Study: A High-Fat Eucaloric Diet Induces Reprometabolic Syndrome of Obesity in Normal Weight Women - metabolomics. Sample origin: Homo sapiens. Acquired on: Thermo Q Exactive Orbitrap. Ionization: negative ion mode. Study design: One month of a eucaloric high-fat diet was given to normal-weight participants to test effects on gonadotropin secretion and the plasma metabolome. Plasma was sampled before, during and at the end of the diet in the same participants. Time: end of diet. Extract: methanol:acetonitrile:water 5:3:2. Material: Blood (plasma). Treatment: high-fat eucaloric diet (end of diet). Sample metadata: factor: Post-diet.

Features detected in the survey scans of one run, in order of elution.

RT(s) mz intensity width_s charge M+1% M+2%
139 728.552 5.9e4 4 - - -
139 240.089 7.8e4 3 - - -
139 116.932 5.6e4 4 - - -
140 341.174 2.0e5 11 - - -
140 314.242 1.9e5 3 - - -
140 468.235 9.7e4 18 - - -
140 531.249 9.0e4 16 - - -
140 177.041 7.2e4 8 - - -
140 258.100 6.1e4 3 - - -
140 295.228 3.1e5 7 - - -
140 365.264 2.4e5 7 - - -
140 521.259 1.8e5 8 - - -
140 87.839 9.2e4 26 - - -
140 594.376 8.8e4 14 - - -
140 688.582 7.5e4 12 - - -
140 267.100 7.2e4 5 - - -
140 677.450 5.3e4 5 - - -
140 404.292 1.5e5 15 - - -
140 339.254 1.2e5 5 - - -
140 283.228 1.1e5 3 - - -
140 513.238 9.9e4 24 - - -
140 535.410 7.3e4 7 - - -
140 343.268 6.9e4 2 - - -
140 507.369 5.7e4 4 - - -
141 215.068 9.0e4 4 - - -
141 363.255 9.9e4 3 - - -
142 437.328 8.8e4 3 - - -
142 85.028 5.3e4 2 - - -
142 206.068 5.0e4 3 - - -
142 489.359 1.9e5 2 - - -
142 279.112 1.1e5 2 - - -
142 173.057 1.0e5 3 - - -
142 203.057 8.1e4 7 - - -
142 292.132 7.9e4 3 - - -
142 238.110 6.0e4 4 - - -
143 617.063 1.1e5 2 - - -
143 257.212 1.5e5 10 - - -
143 157.086 5.3e4 4 - - -
143 135.944 5.3e4 2 - - -
144 481.354 2.3e5 3 - - -
144 347.263 6.7e4 5 - - -
144 453.238 4.7e4 2 - - -
145 529.466 3.1e5 2 1 39 -
145 319.264 1.4e5 2 - - -
145 461.328 1.1e5 10 - - -
145 113.071 8.9e4 5 - - -
145 505.354 7.4e4 2 - - -
145 109.003 6.9e4 2 - - -
145 528.256 4.9e4 5 - - -
145 218.068 4.7e4 2 - - -
145 112.998 4.7e4 2 - - -
145 275.202 4.3e5 2 1 21 -
145 607.444 2.1e5 2 - - -
145 267.158 1.4e5 1 - - -
145 509.362 6.9e4 5 - - -
145 409.296 6.1e4 2 - - -
145 351.254 5.3e4 6 - - -
145 96.066 4.8e4 4 - - -
145 298.247 9.9e4 2 - - -
145 221.104 5.5e4 3 - - -
146 192.088 7.0e4 3 - - -
146 389.258 1.2e5 22 - - -
146 293.213 7.5e4 2 - - -
146 169.061 7.2e4 13 - - -
147 267.100 7.2e4 5 - - -
147 149.035 6.6e4 3 - - -
147 296.127 6.2e4 4 - - -
147 455.269 4.4e5 26 1 26 -
147 463.344 2.6e5 8 1 28 -
147 555.482 2.1e5 2 - - -
147 299.202 1.7e5 2 - - -
147 633.460 1.5e5 2 - - -
147 535.274 1.4e5 24 - - -
147 375.319 9.1e4 17 - - -
147 392.284 8.5e4 7 - - -
147 617.483 8.4e4 7 - - -
147 657.336 6.3e4 3 - - -
147 116.931 6.3e4 5 - - -
147 157.086 6.2e4 2 - - -
147 375.314 5.6e4 2 - - -
147 299.259 4.5e5 2 1 19 -
147 445.239 3.7e5 23 - - -
147 471.264 2.6e5 18 - - -
147 779.518 1.8e5 18 - - -
147 527.254 1.6e5 21 - - -
147 377.274 1.3e5 16 - - -
147 449.328 8.3e4 3 - - -
147 366.268 8.0e4 3 - - -
147 536.381 7.7e4 5 - - -
147 688.581 7.2e4 5 - - -
147 551.363 6.8e4 4 - - -
147 495.318 6.4e4 4 - - -
147 389.344 6.1e4 4 - - -
147 223.028 1.7e5 2 - - -
147 240.059 1.3e5 1 - - -
147 253.217 1.3e5 19 - - -
147 387.294 8.9e4 23 - - -
148 165.040 2.7e5 3 - - -
148 396.348 2.5e5 3 1 30 -
148 483.369 2.4e5 3 - - -
148 417.302 1.8e5 3 - - -
148 509.261 1.6e5 8 - - -
148 409.262 1.2e5 20 - - -
148 345.280 1.0e5 2 - - -
148 122.032 5.6e4 2 - - -
148 341.270 1.2e5 4 - - -
148 137.054 1.1e5 13 - - -
148 491.375 9.6e4 4 - - -
148 126.030 9.1e4 5 - - -
148 75.007 9.1e4 11 - - -
148 77.013 8.4e4 6 - - -
148 106.047 7.8e4 7 - - -
148 162.030 7.7e4 15 - - -
148 101.034 6.8e4 10 - - -
148 141.029 6.8e4 4 - - -
148 135.075 6.7e4 4 - - -
148 206.068 6.3e4 4 - - -
149 113.071 6.7e4 3 - - -
149 491.298 4.6e4 2 - - -
149 444.245 2.6e5 22 - - -
149 457.354 1.6e5 1 - - -
149 492.282 1.6e5 21 - - -
149 598.371 8.7e4 21 - - -
149 549.290 8.2e4 19 - - -
150 186.086 7.8e4 8 - - -
150 129.029 5.8e4 2 - - -
150 751.548 9.8e4 9 - - -
150 284.127 8.7e4 7 - - -
150 481.303 7.9e4 7 - - -
150 472.259 6.0e4 2 - - -
151 431.317 2.4e5 3 - - -
151 361.278 1.5e5 24 - - -
151 240.089 1.2e5 9 - - -
151 187.098 2.7e5 21 - - -
151 517.390 2.2e5 3 1 38 -
151 242.105 1.8e5 6 - - -
151 441.359 1.8e5 2 - - -
151 190.109 1.5e5 8 - - -
151 263.105 1.3e5 10 - - -
151 160.087 1.3e5 8 - - -
151 258.100 1.2e5 10 - - -
151 214.092 1.2e5 19 - - -
151 154.040 1.2e5 4 - - -
151 231.089 1.1e5 13 - - -
151 290.116 1.0e5 6 - - -
151 203.104 1.0e5 15 - - -
151 174.041 9.9e4 13 - - -
151 221.104 9.5e4 10 - - -
151 792.579 8.7e4 5 - - -
151 112.998 8.3e4 2 - - -
151 212.057 7.5e4 5 - - -
151 139.069 6.7e4 5 - - -
151 465.359 4.7e5 3 1 33 -
151 271.228 1.8e5 7 - - -
151 437.328 1.7e5 4 - - -
151 347.263 7.0e4 3 - - -
152 111.055 2.2e5 29 - - -
152 359.221 1.9e5 2 - - -
152 213.078 1.3e5 7 - - -
152 137.071 1.2e5 41 - - -
152 124.014 9.6e4 11 - - -
152 176.065 8.0e4 4 - - -
152 551.363 7.6e4 3 - - -
152 136.014 6.9e4 3 - - -
152 323.223 4.9e5 2 - - -
152 345.205 4.7e5 2 1 17 -
152 373.206 2.2e5 2 - - -
152 467.374 1.2e5 7 - - -
152 164.057 8.8e4 19 - - -
152 146.965 7.4e4 5 - - -
152 525.202 2.8e5 25 1 40 -
152 657.529 1.3e5 1 - - -
152 451.343 1.3e5 4 - - -
152 236.094 1.1e5 12 - - -
152 141.066 1.0e5 17 - - -
152 135.038 8.9e4 13 - - -
152 116.931 7.2e4 6 - - -
153 239.202 3.8e5 3 - - -
153 174.066 2.4e5 5 - - -
153 226.109 2.2e5 20 - - -
153 489.359 2.0e5 4 - - -
153 199.062 1.7e5 7 - - -
153 152.082 1.4e5 17 - - -
153 267.112 1.1e5 10 - - -
153 126.030 1.0e5 6 - - -
153 267.100 1.0e5 5 - - -
153 77.013 9.9e4 6 - - -
153 101.034 7.2e4 5 - - -
153 155.035 4.4e5 8 - - -
153 149.082 3.8e5 11 - - -
153 115.029 3.3e5 14 - - -
153 443.317 3.2e5 6 - - -
153 228.089 3.1e5 16 - - -
153 117.044 2.6e5 11 - - -
153 122.071 2.5e5 14 - - -
153 202.109 2.4e5 8 - - -
153 175.098 2.3e5 9 - - -
153 199.098 2.1e5 6 - - -
153 131.060 1.9e5 16 - - -
153 171.102 1.8e5 4 - - -
153 125.054 1.7e5 44 - - -
153 110.071 1.7e5 19 - - -
153 276.100 1.5e5 8 - - -
153 291.112 1.4e5 16 - - -
153 319.143 1.4e5 7 - - -
153 250.085 1.4e5 10 - - -
153 147.055 1.3e5 12 - - -
153 307.143 1.3e5 11 - - -
153 208.062 1.3e5 6 - - -
153 238.110 1.2e5 8 - - -
153 245.116 1.2e5 21 - - -
153 120.043 1.2e5 15 - - -
153 509.385 1.2e5 3 - - -
153 209.083 1.1e5 4 - - -
153 253.084 1.1e5 16 - - -
153 317.127 1.1e5 5 - - -
153 244.120 1.1e5 7 - - -
153 215.093 1.1e5 14 - - -
153 163.098 9.6e4 13 - - -
153 256.095 9.6e4 5 - - -
153 87.044 9.5e4 9 - - -
153 227.068 9.4e4 4 - - -
153 172.087 9.0e4 4 - - -
153 84.020 8.2e4 6 - - -
153 507.369 7.1e4 4 - - -
154 491.375 9.9e4 5 - - -
154 137.082 9.3e4 14 - - -
154 780.520 6.4e4 2 - - -
154 444.320 9.9e4 5 - - -
154 688.582 8.2e4 6 - - -
154 535.401 1.5e5 6 - - -
154 313.239 1.2e5 4 - - -
154 157.086 1.0e5 4 - - -
155 215.010 1.0e5 2 - - -
155 657.336 8.3e4 12 - - -
155 168.077 7.9e4 5 - - -
155 125.071 7.2e4 4 - - -
155 835.533 6.3e4 2 - - -
155 265.218 1.9e5 2 - - -
155 413.291 1.5e5 2 - - -
155 192.088 1.3e5 9 - - -
155 147.075 1.2e5 14 - - -
155 148.087 1.2e5 14 - - -
155 144.043 9.8e4 3 - - -
155 139.061 9.7e4 6 - - -
155 212.057 9.3e4 3 - - -
155 135.074 9.1e4 3 - - -
155 373.278 6.7e4 2 - - -
155 206.076 6.6e4 3 - - -
156 93.044 1.9e5 7 - - -
156 92.032 1.5e5 19 - - -
156 94.028 9.5e4 20 - - -
156 113.071 8.4e4 4 - - -
156 199.170 7.5e4 4 - - -
156 534.355 1.3e5 24 - - -
156 515.374 9.1e4 2 - - -
156 72.992 7.7e4 20 - - -
156 118.003 8.4e4 5 - - -
157 446.242 1.0e5 15 - - -
157 100.003 9.2e4 22 - - -
157 877.580 8.2e4 5 - - -
157 633.529 4.6e5 2 1 44 -
157 178.061 3.0e5 35 - - -
157 106.036 2.6e5 7 - - -
157 371.221 2.3e5 2 - - -
157 192.077 1.9e5 16 - - -
157 375.269 1.3e5 18 - - -
157 446.336 1.1e5 2 - - -
157 218.068 1.1e5 17 - - -
157 206.068 8.5e4 4 - - -
157 124.058 7.7e4 2 - - -
157 108.032 7.6e4 4 - - -
158 711.507 1.9e5 2 - - -
158 124.014 1.3e5 6 - - -
158 792.579 1.0e5 3 - - -
158 481.303 8.4e4 6 - - -
158 112.039 7.8e4 3 - - -
158 795.575 6.2e4 4 - - -
158 295.189 5.3e5 2 - - -
158 309.205 3.0e5 2 - - -
158 323.190 2.8e5 2 - - -
158 701.595 2.2e5 4 1 40 -
158 687.579 1.6e5 33 - - -
158 419.317 1.4e5 10 - - -
158 375.319 1.1e5 10 - - -
158 779.571 1.1e5 5 - - -
158 433.332 1.1e5 3 - - -
158 449.295 1.1e5 11 - - -
158 551.363 1.1e5 4 - - -
158 87.839 7.6e4 9 - - -
158 671.297 6.5e4 2 - - -
158 311.296 2.9e5 4 - - -
158 281.249 1.9e5 14 - - -
158 389.331 1.3e5 18 - - -
158 785.671 1.0e5 7 - - -
158 389.344 8.3e4 7 - - -
158 495.318 7.4e4 11 - - -
159 594.376 9.9e4 6 - - -
159 187.062 4.7e5 20 - - -
159 216.089 4.5e5 9 - - -
159 119.060 4.3e5 29 - - -
159 224.094 3.9e5 7 - - -
159 243.100 3.6e5 14 - - -
159 251.105 3.5e5 4 - - -
159 164.082 3.4e5 9 - - -
159 191.093 3.3e5 33 - - -
159 230.104 3.3e5 2 - - -
159 176.093 3.2e5 9 - - -
159 214.109 3.1e5 19 - - -
159 203.093 2.9e5 16 - - -
159 197.083 2.6e5 20 - - -
159 222.078 2.3e5 1 - - -
159 195.067 2.3e5 1 - - -
159 305.127 2.2e5 3 - - -
159 170.071 2.2e5 4 - - -
159 176.082 2.1e5 7 - - -
159 280.132 1.9e5 5 - - -
159 181.051 1.9e5 1 - - -
159 249.090 1.8e5 2 - - -
159 219.088 1.8e5 20 - - -
159 199.081 1.7e5 7 - - -
159 129.045 1.7e5 20 - - -
159 265.121 1.6e5 4 - - -
159 232.084 1.6e5 11 - - -
159 190.062 1.6e5 23 - - -
159 269.116 1.6e5 12 - - -
159 172.051 1.6e5 9 - - -
159 290.116 1.5e5 4 - - -
159 244.084 1.4e5 9 - - -
159 185.070 1.4e5 5 - - -
159 292.132 1.4e5 17 - - -
159 236.094 1.4e5 3 - - -
159 149.054 1.3e5 7 - - -
159 246.100 1.2e5 30 - - -
159 119.048 1.2e5 21 - - -
159 235.074 1.2e5 5 - - -
159 207.088 1.2e5 32 - - -
159 134.046 1.1e5 18 - - -
159 267.100 1.1e5 20 - - -
159 137.054 1.1e5 1 - - -
159 214.085 9.8e4 3 - - -
159 238.110 8.6e4 3 - - -
159 103.039 8.5e4 10 - - -
160 349.205 5.0e5 2 - - -
160 507.442 3.9e5 2 - - -
160 335.221 2.9e5 2 - - -
160 215.093 1.2e5 8 - - -
160 281.127 9.9e4 6 - - -
160 727.611 1.1e5 2 - - -
160 313.239 1.1e5 2 - - -
160 101.023 9.2e4 28 - - -
160 701.535 8.8e4 2 - - -
160 392.320 6.8e4 3 - - -
161 239.060 2.4e5 2 - - -
161 511.401 1.4e5 2 - - -
161 389.289 1.3e5 5 - - -
161 439.343 1.2e5 7 - - -
161 517.390 9.0e4 3 - - -
161 533.457 1.7e5 2 - - -
161 555.440 8.9e4 1 - - -
161 157.086 6.3e4 2 - - -
162 106.036 3.6e5 11 - - -
162 179.093 1.6e5 4 - - -
162 109.003 1.5e5 4 - - -
162 164.057 1.5e5 5 - - -
162 185.046 1.1e5 19 - - -
162 106.010 9.8e4 4 - - -
162 112.998 8.1e4 2 - - -
162 136.890 2.4e5 3 - - -
162 337.192 1.9e5 3 - - -
162 421.333 1.7e5 4 - - -
162 364.211 1.5e5 3 - - -
162 614.359 1.5e5 8 - - -
162 280.220 4.6e5 2 - - -
162 315.210 4.2e5 2 - - -
162 67.726 3.8e5 2 - - -
162 753.626 3.5e5 3 1 60 -
162 339.255 2.9e5 2 - - -
162 392.283 2.4e5 3 - - -
162 70.059 1.7e5 1 - - -
162 398.282 1.6e5 2 - - -
162 171.102 1.6e5 4 - - -
162 67.838 1.5e5 2 - - -
162 67.726 1.3e5 3 - - -
162 317.207 1.1e5 2 - - -
162 174.041 1.0e5 4 - - -
162 112.039 9.2e4 6 - - -
162 387.294 8.1e4 9 - - -
163 329.234 1.9e5 1 - - -
163 831.604 1.9e5 2 1 70 -
163 193.072 1.9e5 8 - - -
163 311.223 1.9e5 1 - - -
163 295.228 1.7e5 2 - - -
163 509.362 1.6e5 6 - - -
163 587.340 1.5e5 4 - - -
163 441.341 1.5e5 2 - - -
163 215.009 1.2e5 17 - - -
163 75.007 1.1e5 26 - - -
163 206.068 1.0e5 7 - - -
163 211.081 7.6e4 4 - - -
